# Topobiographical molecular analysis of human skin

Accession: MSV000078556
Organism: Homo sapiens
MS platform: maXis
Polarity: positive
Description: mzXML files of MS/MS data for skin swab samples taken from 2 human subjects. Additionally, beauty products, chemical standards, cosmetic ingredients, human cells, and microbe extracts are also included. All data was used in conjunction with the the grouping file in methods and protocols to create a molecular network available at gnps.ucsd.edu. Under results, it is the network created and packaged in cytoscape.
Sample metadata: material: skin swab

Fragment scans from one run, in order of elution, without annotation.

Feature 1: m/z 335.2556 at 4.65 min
ABUNDANT | 105.0316 149.0615 183.1386 333.1687 150.0644 112.0801 317.2094 233.0467 319.2795 131.0537 222.0972 138.0642 141.1155 189.1112

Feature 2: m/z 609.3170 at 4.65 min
ABUNDANT | 338.1088 183.1151 368.1545 590.3914 119.0860 151.0285 603.3212 314.1103 345.1227 607.4237 128.0733 192.0067 199.0988 218.1563

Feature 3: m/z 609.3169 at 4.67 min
ABUNDANT | 347.1830 609.3139 227.0612 129.0720 267.1553 607.3820 479.6807 109.0966 549.2300 607.3701 249.1562 293.1742 293.2150 333.2049

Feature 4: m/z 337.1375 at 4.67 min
ABUNDANT | 335.2205 335.1813
LESS ABUNDANT | 139.1151 163.0782 176.1519 299.2739 198.0678 317.3019 325.1681 214.0877 272.1722 132.9519 137.0951 198.0874

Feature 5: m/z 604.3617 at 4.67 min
ABUNDANT | 365.1350 261.1103 366.1368
LESS ABUNDANT | 227.1429 287.1697 527.2473 262.1083 602.3643 467.2284 347.1794 571.3290 111.0616 89.0387 102.0619

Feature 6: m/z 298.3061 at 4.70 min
ABUNDANT | 280.2623
LESS ABUNDANT | 281.2655 262.2513 250.2554 263.2394 161.0947 183.0983 229.1058
LOW ABUNDANCE | 188.0928 248.2355 239.1166 252.2742 91.0536 92.0561

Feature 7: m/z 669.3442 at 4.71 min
ABUNDANT | 316.2854 227.1450 280.2673 143.0882 154.0771 163.0807 666.4426 244.2629 118.0792 349.2497 609.2500 129.0710 141.0704 343.2122

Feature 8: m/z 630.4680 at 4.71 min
ABUNDANT | 316.2849 298.2743 280.2635 317.2870 250.2536 288.2546
LESS ABUNDANT | 109.0987 260.2403 107.0875 113.0568 469.2010 512.2468 190.1242 198.1910

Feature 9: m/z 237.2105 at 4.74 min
ABUNDANT | 163.0740 105.0331
LESS ABUNDANT | 164.0783 151.1133 127.1098 105.0697 233.0739 107.0874 109.0998 155.1056 217.1941 237.2110 229.0876 115.0541

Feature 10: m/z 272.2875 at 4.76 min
ABUNDANT | 254.2474 255.2519
LESS ABUNDANT | 224.2374 100.0753 183.1723 236.2347 109.1007
LOW ABUNDANCE | 237.2222 237.1873 105.0333

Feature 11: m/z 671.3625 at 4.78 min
ABUNDANT | 669.2729
LESS ABUNDANT | 105.0317 227.1336 609.2605 163.0716 187.1123 270.1227 661.0690 243.1423 650.5754 117.0681 433.0769 669.4934 307.6636

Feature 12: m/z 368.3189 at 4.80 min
ABUNDANT | 366.1412 309.2094
LESS ABUNDANT | 365.1433 206.0798 366.2383 221.1130 102.0458 117.0660 185.0755 189.1330 211.0961 335.2113 105.0674 304.1897
